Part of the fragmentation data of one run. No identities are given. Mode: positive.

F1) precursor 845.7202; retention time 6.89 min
strong (>30%): 110.071 120.082 129.102 141.103 201.121 217.136 244.093
medium (5-30%): 116.072 187.144 243.133

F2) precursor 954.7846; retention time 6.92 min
strong (>30%): 104.053 120.081 159.093 228.136 230.115 231.098 245.097 248.125 344.162 707.305

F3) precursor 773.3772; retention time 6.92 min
strong (>30%): 104.053 110.074 120.082 129.102 136.077 159.091 187.144 233.164 245.096 344.163

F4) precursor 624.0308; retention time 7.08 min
strong (>30%): 622.028
medium (5-30%): 477.990 540.006
weak (<5%): 331.953 393.970 413.977 455.987 475.993 558.015 624.033

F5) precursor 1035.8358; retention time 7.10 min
strong (>30%): 102.057 120.081 129.102 159.092 187.084 245.095 344.165 347.226 589.349 707.303

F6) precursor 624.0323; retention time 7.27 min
strong (>30%): 622.029
medium (5-30%): 540.005 558.015
weak (<5%): 393.969 413.976 415.970 455.986 475.993 477.988 624.033

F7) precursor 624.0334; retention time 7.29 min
strong (>30%): 622.030
medium (5-30%): 477.989 540.006 558.016
weak (<5%): 393.972 413.977 415.974 455.987 475.991 624.034

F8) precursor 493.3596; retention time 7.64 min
strong (>30%): 250.178
medium (5-30%): 120.160 147.112 251.177 266.174 267.178 271.131 288.043 298.950 475.255

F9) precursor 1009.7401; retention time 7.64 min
strong (>30%): 120.080 129.105 136.074 284.198 315.128 326.168 388.257 525.265 794.398 907.487

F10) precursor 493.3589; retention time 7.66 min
strong (>30%): 250.176 266.173
medium (5-30%): 112.036 136.061 200.040 237.942 273.897 293.156 359.401 380.181

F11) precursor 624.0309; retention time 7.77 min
strong (>30%): 622.029
medium (5-30%): 477.989 540.005 558.016
weak (<5%): 331.954 393.969 415.973 455.985 475.994 624.032

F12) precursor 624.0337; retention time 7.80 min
strong (>30%): 622.030
medium (5-30%): 477.990 540.007 558.016
weak (<5%): 331.954 393.969 413.977 415.973 455.987 475.993

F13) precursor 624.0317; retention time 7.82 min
strong (>30%): 622.029
medium (5-30%): 477.989 540.007 558.015
weak (<5%): 331.955 393.971 415.973 455.987 475.992 624.035

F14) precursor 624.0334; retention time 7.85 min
strong (>30%): 622.029
medium (5-30%): 477.988 540.006 558.013
weak (<5%): 393.971 413.978 415.972 455.986 475.993 624.034

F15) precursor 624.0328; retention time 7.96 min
strong (>30%): 622.029
medium (5-30%): 477.987 540.006 558.016
weak (<5%): 331.954 393.971 413.974 455.987 475.993 624.033

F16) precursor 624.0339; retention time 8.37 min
strong (>30%): 622.029
medium (5-30%): 477.990 540.006
weak (<5%): 393.971 413.977 415.974 455.986 475.993 558.016 624.033

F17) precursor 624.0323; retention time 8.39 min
strong (>30%): 622.030
medium (5-30%): 477.988 540.006 558.016
weak (<5%): 393.971 413.977 415.972 455.987 475.993 624.033

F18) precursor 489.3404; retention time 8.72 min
strong (>30%): 489.341
medium (5-30%): 167.083 191.038 232.946 250.063 332.984 339.794 363.122 401.825 466.739

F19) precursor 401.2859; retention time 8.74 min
strong (>30%): 115.963 401.288
medium (5-30%): 116.973 117.959 133.969 172.133 269.940 334.924 371.975 373.983

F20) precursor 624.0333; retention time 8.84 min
strong (>30%): 622.029
medium (5-30%): 475.995 477.988 540.006 558.015
weak (<5%): 331.953 393.970 413.977 415.971 541.008

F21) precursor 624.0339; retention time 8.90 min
strong (>30%): 622.029
medium (5-30%): 477.988 540.005 558.015
weak (<5%): 393.971 415.972 455.985 475.993 541.008 624.034

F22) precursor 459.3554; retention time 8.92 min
strong (>30%): 459.355
medium (5-30%): 176.988
weak (<5%): 141.960 249.205 298.912 299.827 345.021 351.199 352.803 418.750

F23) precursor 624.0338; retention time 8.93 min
strong (>30%): 622.029
medium (5-30%): 477.989 540.006
weak (<5%): 393.971 413.975 415.974 455.984 475.992 558.016 624.033

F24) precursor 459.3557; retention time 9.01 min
strong (>30%): 459.352
medium (5-30%): 136.066 184.094 227.172 228.955 231.958 319.134 322.077 341.695 417.235

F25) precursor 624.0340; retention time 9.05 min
strong (>30%): 622.029
medium (5-30%): 477.990 540.007 558.017
weak (<5%): 393.970 455.988 475.994 624.033

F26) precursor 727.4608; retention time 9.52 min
strong (>30%): 727.458
medium (5-30%): 175.098 218.097 230.121 337.961 375.048 413.920 471.225 489.724 492.556

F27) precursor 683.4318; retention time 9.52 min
strong (>30%): 683.435
medium (5-30%): 103.050 184.073 255.057 301.226 327.188 346.917 416.824 479.433 622.020

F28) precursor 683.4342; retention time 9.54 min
strong (>30%): 683.435
medium (5-30%): 107.080 158.086 200.882 255.162 270.058 293.210 349.860 553.323 645.753

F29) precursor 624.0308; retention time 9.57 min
strong (>30%): 622.029
medium (5-30%): 477.990 540.007
weak (<5%): 393.970 413.977 415.972 455.988 475.993 558.018 624.031

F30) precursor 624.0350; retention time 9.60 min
strong (>30%): 622.029
medium (5-30%): 477.988 540.004 558.015
weak (<5%): 393.971 413.977 415.975 455.987 475.994 624.032

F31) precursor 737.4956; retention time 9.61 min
strong (>30%): 737.500
medium (5-30%): 284.163 337.315 344.191 346.270 382.242 416.930 428.022 443.834 532.253

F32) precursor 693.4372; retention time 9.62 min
strong (>30%): 693.437
medium (5-30%): 135.073 299.088 305.040 355.147 491.675 599.964 648.266 650.992 688.092

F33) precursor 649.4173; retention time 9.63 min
strong (>30%): 649.413
medium (5-30%): 184.064 237.013 294.138 306.302 335.110 356.133 371.203 373.102
weak (<5%): 351.214

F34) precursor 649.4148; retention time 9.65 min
strong (>30%): 184.063 649.413
medium (5-30%): 126.929 271.065 301.119 345.209 359.306 375.231 402.309 611.263

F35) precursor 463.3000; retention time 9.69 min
strong (>30%): 463.303
medium (5-30%): 119.084 220.051 283.771 294.318 333.140 377.191 413.331 414.349 431.351

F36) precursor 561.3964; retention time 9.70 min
strong (>30%): 561.396
weak (<5%): 111.047 220.058 266.974 278.963 301.147 327.199 347.251 353.255 505.531

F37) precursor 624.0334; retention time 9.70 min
strong (>30%): 622.029
medium (5-30%): 477.990 540.005 558.015
weak (<5%): 393.971 413.976 415.972 455.985 475.993 624.031

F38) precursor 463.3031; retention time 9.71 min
strong (>30%): 463.301
medium (5-30%): 107.090 145.096 247.207 294.316 312.326 413.346 419.180 437.193 448.310

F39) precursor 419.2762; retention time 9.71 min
strong (>30%): 419.277
medium (5-30%): 95.088 112.044 201.048 205.150 209.101 329.832 339.225 363.346 379.074

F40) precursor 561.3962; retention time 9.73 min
strong (>30%): 561.395
medium (5-30%): 153.059 301.141
weak (<5%): 136.064 161.011 186.092 209.135 277.938 320.937 365.266

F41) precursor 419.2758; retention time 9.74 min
strong (>30%): 419.275
medium (5-30%): 137.009 196.946 209.020 232.994 240.056 244.141 271.083 295.210 352.163

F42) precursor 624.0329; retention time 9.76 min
strong (>30%): 622.028
medium (5-30%): 477.990 540.005 558.014
weak (<5%): 393.969 415.975 455.988 475.991 541.007 624.031

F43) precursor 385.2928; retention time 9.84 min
strong (>30%): 385.294
medium (5-30%): 109.105 143.092 273.903 321.209 328.229 339.216 339.230 351.266 383.304

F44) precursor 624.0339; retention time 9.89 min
strong (>30%): 622.030
medium (5-30%): 477.990 540.006
weak (<5%): 331.954 393.971 413.976 415.974 475.993 558.015 624.032

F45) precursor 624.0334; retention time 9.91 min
strong (>30%): 622.029
medium (5-30%): 477.988 540.005 558.013
weak (<5%): 393.971 413.976 415.971 455.984 475.992 624.030

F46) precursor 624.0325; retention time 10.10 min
strong (>30%): 622.030
medium (5-30%): 477.990 540.007 558.016
weak (<5%): 351.962 393.972 413.976 455.988 475.993 624.032

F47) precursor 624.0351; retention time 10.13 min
strong (>30%): 622.029
medium (5-30%): 540.005
weak (<5%): 393.969 413.975 455.987 475.993 477.989 541.008 558.016 624.038

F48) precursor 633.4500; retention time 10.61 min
strong (>30%): 633.454
medium (5-30%): 194.995 205.159 303.237 313.218 341.244 349.236 363.171 461.844 516.062

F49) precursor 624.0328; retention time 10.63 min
strong (>30%): 622.029
medium (5-30%): 477.990 540.006 558.015
weak (<5%): 393.970 413.976 415.972 455.987 475.991 624.030

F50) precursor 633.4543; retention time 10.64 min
strong (>30%): 633.452
medium (5-30%): 161.133 205.162 287.119 304.943 327.232 328.243 329.245 336.137 341.232

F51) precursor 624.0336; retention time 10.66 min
strong (>30%): 622.029
medium (5-30%): 475.993 477.989 540.006
weak (<5%): 393.971 413.978 415.973 455.988 558.016 624.036

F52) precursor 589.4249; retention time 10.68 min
strong (>30%): 589.423
medium (5-30%): 140.034 197.918 235.215 301.151 337.205 349.113 353.259 412.381 473.052

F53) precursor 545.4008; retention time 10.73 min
strong (>30%): 545.400
medium (5-30%): 136.076 141.984 147.011 200.074 213.042 310.984 328.059 481.306 509.952

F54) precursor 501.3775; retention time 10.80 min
strong (>30%): 501.374
medium (5-30%): 106.932 115.964 157.053 182.051 209.144 211.094 267.884 302.030 424.251

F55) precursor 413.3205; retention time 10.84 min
strong (>30%): 413.325
medium (5-30%): 94.077 110.978 113.001 133.101 172.058 175.994 209.877 305.807 349.319

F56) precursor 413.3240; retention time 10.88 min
strong (>30%): 413.322
medium (5-30%): 112.999 127.055 133.103 173.090 231.190 305.915 325.199 331.839 376.312

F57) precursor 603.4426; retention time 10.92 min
strong (>30%): 603.443
medium (5-30%): 198.038 262.865 327.229 327.303 336.917 351.249 390.203 464.119 493.126

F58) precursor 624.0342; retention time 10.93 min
strong (>30%): 622.029
medium (5-30%): 393.971 477.989 540.006 558.017
weak (<5%): 413.978 455.986 475.993 541.007 624.033

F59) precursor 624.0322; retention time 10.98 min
strong (>30%): 622.030
medium (5-30%): 477.989 540.006
weak (<5%): 393.972 413.979 455.988 475.992 541.009 558.017 624.034

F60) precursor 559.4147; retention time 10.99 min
strong (>30%): 559.413
medium (5-30%): 254.989 255.086 255.168 267.903 273.210 288.988 302.995 444.077 472.093

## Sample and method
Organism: Homo sapiens
MS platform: maXis
This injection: material: gastrointestinal mucosal biopsy or stool; method: aqueous extract, maXis
Title: Human dataset
Repository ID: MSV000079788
